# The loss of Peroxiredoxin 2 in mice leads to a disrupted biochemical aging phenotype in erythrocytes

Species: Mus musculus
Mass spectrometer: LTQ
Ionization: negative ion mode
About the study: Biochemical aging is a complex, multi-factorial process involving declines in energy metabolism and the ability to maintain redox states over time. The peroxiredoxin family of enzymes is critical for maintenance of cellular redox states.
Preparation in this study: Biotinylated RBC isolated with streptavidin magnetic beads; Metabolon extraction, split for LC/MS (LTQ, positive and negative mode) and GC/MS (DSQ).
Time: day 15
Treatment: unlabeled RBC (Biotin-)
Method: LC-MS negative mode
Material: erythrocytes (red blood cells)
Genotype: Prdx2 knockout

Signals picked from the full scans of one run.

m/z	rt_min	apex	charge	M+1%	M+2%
584.2	0.68	2.6e4	-	-	-
613.3	0.68	2.5e4	1	62	-
540.0	0.68	2.5e4	-	-	-
524.7	0.68	2.5e4	-	-	-
388.6	0.68	2.4e4	-	-	-
362.1	0.68	2.4e4	-	-	-
618.5	0.68	2.4e4	-	-	-
508.4	0.68	2.3e4	-	-	-
458.5	0.68	2.2e4	-	-	-
598.5	0.68	2.2e4	-	-	-
498.7	0.68	2.2e4	-	-	-
661.8	0.68	2.1e4	-	-	-
501.9	0.68	2.0e4	-	-	-
250.8	0.68	2.0e4	-	-	-
320.7	0.68	2.0e4	-	-	-
667.6	0.68	1.9e4	-	-	-
619.6	0.68	1.9e4	-	-	-
684.2	0.68	1.9e4	-	-	-
430.6	0.68	1.8e4	-	-	-
726.6	0.68	1.8e4	-	-	-
477.7	0.68	1.7e4	-	-	-
687.1	0.68	1.6e4	-	-	-
525.9	0.68	1.6e4	-	-	-
617.5	0.68	1.6e4	-	-	-
340.7	0.68	1.6e4	-	-	-
543.9	0.68	1.6e4	-	-	-
702.7	0.68	1.6e4	-	-	-
677.2	0.68	1.4e4	-	-	-
490.3	0.68	1.4e4	-	-	-
616.2	0.68	1.4e4	-	-	-
622.2	0.68	1.4e4	-	-	-
767.1	0.68	1.4e4	-	-	-
161.0	0.69	5.0e5	1	3	10
145.0	0.69	3.9e5	-	-	-
244.8	0.69	2.5e5	1	7	10
260.8	0.69	1.7e5	1	8	19
344.6	0.69	1.2e5	1	19	-
360.6	0.69	9.0e4	-	-	-
382.5	0.69	8.0e4	-	-	-
328.6	0.69	7.7e4	-	-	-
466.5	0.69	4.8e4	-	-	-
444.6	0.69	4.1e4	1	47	-
173.1	0.69	3.3e4	-	-	-
504.5	0.69	2.8e4	-	-	-
582.5	0.69	2.8e4	-	-	-
572.3	0.69	2.7e4	-	-	-
467.6	0.69	2.4e4	-	-	-
534.5	0.69	2.3e4	-	-	-
666.4	0.69	2.3e4	-	-	-
750.1	0.69	2.2e4	1	55	-
575.5	0.69	2.2e4	1	58	-
588.6	0.69	2.2e4	-	-	-
642.3	0.69	2.2e4	-	-	-
179.1	0.69	2.2e4	-	-	-
529.8	0.69	2.2e4	-	-	-
663.6	0.69	2.2e4	-	-	-
506.6	0.69	2.1e4	-	-	-
670.4	0.69	2.1e4	-	-	-
532.5	0.69	2.1e4	-	-	-
672.2	0.69	2.1e4	-	-	-
587.9	0.69	1.9e4	-	-	-
682.4	0.69	1.9e4	-	-	-
590.6	0.69	1.9e4	-	-	-
664.4	0.69	1.9e4	-	-	-
486.7	0.69	1.9e4	-	-	-
604.5	0.69	1.9e4	-	-	-
443.7	0.69	1.8e4	-	-	-
505.6	0.69	1.8e4	-	-	-
724.8	0.69	1.8e4	-	-	-
360.0	0.69	1.8e4	-	-	-
638.7	0.69	1.8e4	-	-	-
533.6	0.69	1.8e4	-	-	-
768.0	0.69	1.7e4	-	-	-
489.7	0.69	1.7e4	-	-	-
312.8	0.69	1.7e4	-	-	-
446.8	0.69	1.7e4	-	-	-
585.3	0.69	1.6e4	-	-	-
570.4	0.69	1.6e4	-	-	-
544.7	0.69	1.6e4	-	-	-
656.0	0.69	1.6e4	-	-	-
622.8	0.69	1.6e4	1	63	-
542.7	0.69	1.6e4	-	-	-
810.4	0.69	1.5e4	-	-	-
480.6	0.69	1.5e4	-	-	-
475.7	0.69	1.5e4	-	-	-
676.3	0.69	1.5e4	-	-	-
647.5	0.69	1.5e4	-	-	-
646.4	0.69	1.5e4	-	-	-
553.2	0.69	1.4e4	-	-	-
400.7	0.69	1.4e4	-	-	-
526.7	0.69	1.4e4	-	-	-
701.2	0.69	1.3e4	-	-	-
150.4	0.70	5.9e4	-	-	-
189.0	0.70	3.1e4	-	-	-
582.2	0.70	2.7e4	-	-	-
640.2	0.70	2.7e4	1	64	-
671.3	0.70	2.4e4	-	-	-
516.6	0.70	2.4e4	-	-	-
398.5	0.70	2.3e4	-	-	-
673.3	0.70	2.3e4	1	65	-
635.3	0.70	2.2e4	1	64	-
513.5	0.70	2.1e4	-	-	-
691.5	0.70	2.1e4	1	64	-
684.9	0.70	2.1e4	-	-	-
523.8	0.70	2.1e4	-	-	-
648.8	0.70	2.0e4	-	-	-
472.7	0.70	2.0e4	-	-	-
669.4	0.70	2.0e4	-	-	-
429.8	0.70	1.9e4	-	-	-
680.3	0.70	1.9e4	-	-	-
753.0	0.70	1.9e4	-	-	-
695.0	0.70	1.9e4	-	-	-
660.5	0.70	1.9e4	-	-	-
568.4	0.70	1.8e4	-	-	-
725.3	0.70	1.8e4	1	66	-
768.8	0.70	1.7e4	-	-	-
782.0	0.70	1.7e4	1	67	-
727.6	0.70	1.7e4	-	-	-
519.4	0.70	1.6e4	-	-	-
629.5	0.70	1.6e4	-	-	-
739.4	0.70	1.6e4	-	-	-
914.0	0.70	1.5e4	-	-	-
603.9	0.70	1.5e4	-	-	-
558.4	0.70	1.5e4	-	-	-
610.1	0.70	1.5e4	-	-	-
840.8	0.70	1.4e4	-	-	-
492.9	0.70	1.4e4	-	-	-
288.9	0.70	1.4e4	-	-	-
777.0	0.70	1.4e4	-	-	-
643.7	0.70	1.4e4	-	-	-
683.8	0.70	1.4e4	-	-	-
553.7	0.70	3.7e4	1	49	-
323.9	0.70	3.5e4	-	-	-
507.5	0.70	3.0e4	-	-	-
569.5	0.70	2.6e4	-	-	-
607.5	0.70	2.6e4	-	-	-
632.5	0.70	2.4e4	-	-	-
368.8	0.70	2.4e4	-	-	-
591.6	0.70	2.3e4	1	59	-
452.9	0.70	2.2e4	-	-	-
600.3	0.70	2.1e4	-	-	-
769.3	0.70	2.1e4	-	-	-
637.2	0.70	2.1e4	-	-	-
183.1	0.70	2.0e4	-	-	-
571.7	0.70	2.0e4	-	-	-
640.7	0.70	1.9e4	-	-	-
494.7	0.70	1.9e4	-	-	-
433.0	0.70	1.9e4	-	-	-
578.7	0.70	1.9e4	-	-	-
659.8	0.70	1.8e4	-	-	-
384.9	0.70	1.8e4	-	-	-
600.9	0.70	1.8e4	-	-	-
686.6	0.70	1.8e4	-	-	-
487.7	0.70	1.8e4	-	-	-
655.2	0.70	1.8e4	-	-	-
662.5	0.70	1.7e4	-	-	-
722.7	0.70	1.7e4	-	-	-
658.5	0.70	1.7e4	-	-	-
716.4	0.70	1.7e4	-	-	-
709.3	0.70	1.7e4	-	-	-
733.4	0.70	1.6e4	-	-	-
697.8	0.70	1.6e4	-	-	-
720.2	0.70	1.6e4	1	65	-
531.6	0.70	1.5e4	-	-	-
694.2	0.70	1.5e4	-	-	-
675.4	0.70	1.5e4	-	-	-
685.8	0.70	1.5e4	-	-	-
679.1	0.70	1.5e4	-	-	-
586.7	0.70	1.5e4	-	-	-
656.7	0.70	1.5e4	-	-	-
818.4	0.70	1.5e4	-	-	-
292.0	0.70	1.4e4	-	-	-
540.6	0.70	1.4e4	-	-	-
317.7	0.70	1.4e4	-	-	-
885.3	0.70	1.4e4	-	-	-
700.7	0.70	1.4e4	-	-	-
737.9	0.70	1.4e4	-	-	-
740.6	0.70	1.3e4	-	-	-
186.1	0.71	1.4e6	1	7	3
185.2	0.71	2.4e5	-	-	-
285.9	0.71	1.8e5	1	12	12
151.0	0.71	1.7e5	1	7	-
232.1	0.71	1.6e5	1	13	-
270.0	0.71	1.5e5	1	12	-
373.1	0.71	1.0e5	1	19	-
369.8	0.71	6.4e4	1	26	-
469.6	0.71	5.9e4	1	34	-
229.9	0.71	5.4e4	-	-	-
510.8	0.71	5.2e4	1	30	29
268.0	0.71	4.8e4	-	-	-
485.6	0.71	4.2e4	-	-	-
124.2	0.71	4.2e4	-	-	-
106.5	0.71	4.2e4	-	-	-
453.6	0.71	3.6e4	1	25	-
276.1	0.71	3.0e4	-	-	-
407.7	0.71	3.0e4	-	-	-
231.0	0.71	2.7e4	-	-	-
222.1	0.71	2.5e4	-	-	-
556.6	0.71	2.5e4	-	-	-
610.7	0.71	2.3e4	-	-	-
252.0	0.71	2.3e4	-	-	-
468.5	0.71	2.3e4	-	-	-
353.8	0.71	2.2e4	-	-	-
756.6	0.71	2.1e4	-	-	-
657.8	0.71	2.0e4	1	60	-
609.6	0.71	1.9e4	-	-	-
850.2	0.71	1.8e4	-	-	-
721.6	0.71	1.8e4	-	-	-
798.2	0.71	1.8e4	1	68	-
761.1	0.71	1.8e4	-	-	-
869.6	0.71	1.8e4	-	-	-
510.1	0.71	1.7e4	-	-	-
672.7	0.71	1.7e4	-	-	-
557.6	0.71	1.7e4	-	-	-
434.8	0.71	1.7e4	-	-	-
592.9	0.71	1.7e4	-	-	-
766.0	0.71	1.6e4	-	-	-
917.9	0.71	1.5e4	-	-	-
734.4	0.71	1.4e4	-	-	-
541.9	0.71	1.4e4	-	-	-
555.6	0.71	1.4e4	-	-	-
646.7	0.71	1.4e4	-	-	-
881.9	0.71	1.4e4	-	-	-
411.0	0.72	1.1e5	1	18	19
307.9	0.72	4.9e4	1	18	12
269.1	0.72	4.3e4	-	-	-
372.1	0.72	3.9e4	-	-	-
395.1	0.72	3.8e4	1	32	-
184.2	0.72	2.9e4	-	-	-
593.7	0.72	2.5e4	-	-	-
471.8	0.72	2.3e4	-	-	-
224.1	0.72	2.1e4	-	-	-
456.9	0.72	2.0e4	-	-	-
105.1	0.72	1.9e4	-	-	-
809.2	0.72	1.8e4	-	-	-
448.9	0.72	1.7e4	-	-	-
916.1	0.72	1.7e4	-	-	-
856.4	0.72	1.7e4	-	-	-
329.8	0.72	1.6e4	-	-	-
596.8	0.72	1.6e4	-	-	-
741.6	0.72	1.6e4	-	-	-
706.4	0.72	1.5e4	-	-	-
821.8	0.72	1.5e4	-	-	-
573.9	0.72	1.5e4	-	-	-
758.2	0.72	1.5e4	1	68	-
431.7	0.72	1.4e4	-	-	-
654.8	0.72	1.4e4	-	-	-
313.9	0.72	1.4e4	-	-	-
385.8	0.72	5.1e4	1	18	24
594.8	0.72	4.0e4	1	41	-
254.3	0.72	1.7e4	-	-	-
167.2	0.72	1.7e4	-	-	-
394.0	0.72	1.5e4	-	-	-
330.6	0.72	1.5e4	-	-	-
762.1	0.72	1.4e4	-	-	-
128.2	0.73	2.4e4	-	-	-
353.5	0.73	2.3e4	-	-	-
694.6	0.73	1.5e4	-	-	-
369.1	0.74	1.7e4	-	-	-
107.0	0.76	1.1e5	-	-	-
173.1	0.76	5.6e4	1	16	-
154.1	0.76	1.8e4	-	-	-
344.0	0.77	5.1e4	-	-	-
328.1	0.77	2.8e4	1	19	-
130.2	0.77	2.3e4	-	-	-
306.1	0.77	6.0e5	1	13	-
355.1	0.77	4.3e4	1	20	10
612.8	0.77	1.7e4	-	-	-
152.9	0.77	1.4e4	-	-	-
207.9	0.78	1.8e4	1	24	-
149.0	0.79	3.2e4	-	-	-
445.7	0.79	1.8e4	1	16	-
346.1	0.80	5.5e5	1	12	2
692.9	0.80	1.5e4	1	31	12
228.0	0.82	9.0e4	-	-	-
122.4	0.93	2.0e4	-	-	-
263.9	0.95	4.1e4	1	15	-
151.1	1.11	3.4e5	1	9	5
302.8	1.11	1.4e4	1	17	16
168.0	1.23	7.7e4	1	11	-
455.0	1.23	4.6e4	1	22	11
229.7	1.23	1.6e4	-	-	-
135.0	1.25	3.9e4	-	-	-
661.8	1.33	6.1e4	1	27	6
122.4	1.36	1.8e4	-	-	-
243.0	1.38	4.7e4	1	13	-
133.2	1.40	8.3e5	1	8	-
218.1	1.40	6.2e4	1	13	4
194.8	1.40	4.3e4	1	9	-
178.9	1.40	2.4e4	1	14	-
138.1	1.53	5.8e4	1	11	-
121.1	1.72	7.2e4	-	-	-
189.1	1.79	1.7e4	-	-	-
172.2	1.89	5.7e5	1	9	1
233.8	1.89	2.1e4	1	14	-
345.1	1.89	1.7e4	1	17	7
217.9	1.89	1.4e4	-	-	-
171.4	1.90	5.7e4	-	-	-
208.2	2.15	1.9e6	1	12	2
417.0	2.15	2.8e5	1	27	5
625.7	2.15	6.8e4	1	28	5
253.9	2.15	6.3e4	-	-	-
416.2	2.15	5.5e4	-	-	-
359.1	2.23	2.3e4	1	23	4
106.5	2.64	1.4e4	-	-	-
122.9	2.66	1.1e5	-	-	-
178.1	2.79	1.4e4	-	-	-
274.9	2.88	1.9e4	1	11	-
398.8	2.89	8.7e4	1	26	23
245.8	2.89	1.7e4	-	-	-
198.1	2.90	2.6e6	1	10	-
200.1	2.90	7.9e5	1	11	1
396.8	2.90	1.6e5	1	27	-
259.7	2.90	8.3e4	1	25	-
243.8	2.90	4.3e4	1	16	-
261.8	2.90	3.0e4	1	13	-
258.9	2.90	2.1e4	-	-	-
419.1	2.90	1.7e4	1	13	-
226.1	3.10	1.4e4	-	-	-
242.0	3.13	4.3e5	1	14	-
244.0	3.13	4.0e5	1	10	2
486.7	3.13	2.6e4	1	43	-
484.7	3.13	2.2e4	-	-	-
488.6	3.13	1.9e4	1	20	9
303.6	3.13	1.6e4	-	-	-
305.6	3.13	1.4e4	1	21	-
462.2	3.16	1.4e4	1	13	13
106.5	3.49	2.0e4	-	-	-
143.1	3.68	3.0e4	1	19	-
150.1	3.97	1.4e4	-	-	-
158.3	4.07	3.5e6	1	8	1
157.4	4.07	5.6e5	-	-	-
204.1	4.07	2.1e4	-	-	-
219.8	4.07	1.5e4	1	24	-
156.4	4.08	4.2e4	-	-	-
604.1	4.10	5.8e4	1	32	14
301.7	4.10	2.0e4	-	-	-
313.1	4.10	1.6e4	1	31	-
106.5	4.11	2.6e4	-	-	-
143.2	4.12	5.9e5	1	9	-
106.4	4.25	2.6e4	-	-	-
512.2	4.39	6.9e4	1	29	11
228.9	4.39	2.0e4	1	18	-
259.2	4.40	3.0e4	1	16	-
347.9	4.46	2.1e4	1	22	-
211.1	4.61	1.9e4	-	-	-
157.2	4.62	8.0e4	-	-	-
293.1	4.67	2.2e5	1	19	4
243.2	4.70	3.0e5	1	14	2
375.0	4.72	1.9e4	1	23	-
305.1	4.76	4.1e4	1	23	4
158.3	4.79	6.6e4	-	-	-
145.0	4.81	5.1e4	-	-	-
424.8	4.81	4.7e4	1	13	3
362.9	4.81	2.2e4	1	18	-
311.1	4.82	2.0e4	-	-	-
299.2	4.85	2.0e4	1	17	-
313.2	4.86	4.3e4	1	25	-
190.3	4.93	6.1e6	1	10	1
189.6	4.93	1.6e6	-	-	-
188.5	4.93	1.8e5	-	-	-
236.1	4.93	3.9e4	1	23	-
381.0	4.93	3.1e4	1	21	6
187.4	4.93	2.2e4	-	-	-
257.3	4.94	1.8e4	1	28	18
297.2	4.96	1.7e5	1	16	3
171.2	4.96	5.2e4	-	-	-
645.0	5.01	3.9e4	1	39	7
474.7	5.02	7.7e4	1	11	-
412.8	5.02	3.6e4	1	11	-
257.2	5.05	1.7e4	1	24	-
292.0	5.06	2.1e4	-	-	-
447.1	5.06	1.7e4	1	23	22
211.2	5.06	1.7e4	-	-	-
271.2	5.07	4.5e4	1	16	-
279.2	5.07	2.4e4	1	25	-
311.2	5.08	1.9e4	1	35	-
339.2	5.09	5.1e4	1	27	-
299.2	5.09	2.0e4	1	20	-
330.8	5.10	2.3e4	-	-	-
377.7	5.11	1.9e4	1	31	-
341.2	5.12	2.1e4	1	35	-
277.2	5.12	1.9e5	1	19	-
338.7	5.12	7.6e4	-	-	-
149.1	5.13	3.3e4	-	-	-
353.2	5.13	1.7e4	1	24	-
194.1	5.14	2.3e4	1	24	-
249.2	5.14	8.8e4	1	17	-
310.9	5.14	4.7e4	-	-	-
742.2	5.15	5.2e4	1	47	-
325.2	5.16	3.5e4	1	23	-
362.8	5.17	1.6e4	-	-	-
367.3	5.17	4.7e4	1	24	8
726.2	5.18	3.7e4	1	41	17
379.1	5.18	1.5e4	-	-	-
402.2	5.20	2.3e4	-	-	-
463.8	5.20	2.1e4	1	31	7
222.4	5.21	2.2e4	-	-	-
381.3	5.22	2.0e5	1	29	4
199.2	5.22	2.3e5	1	14	-
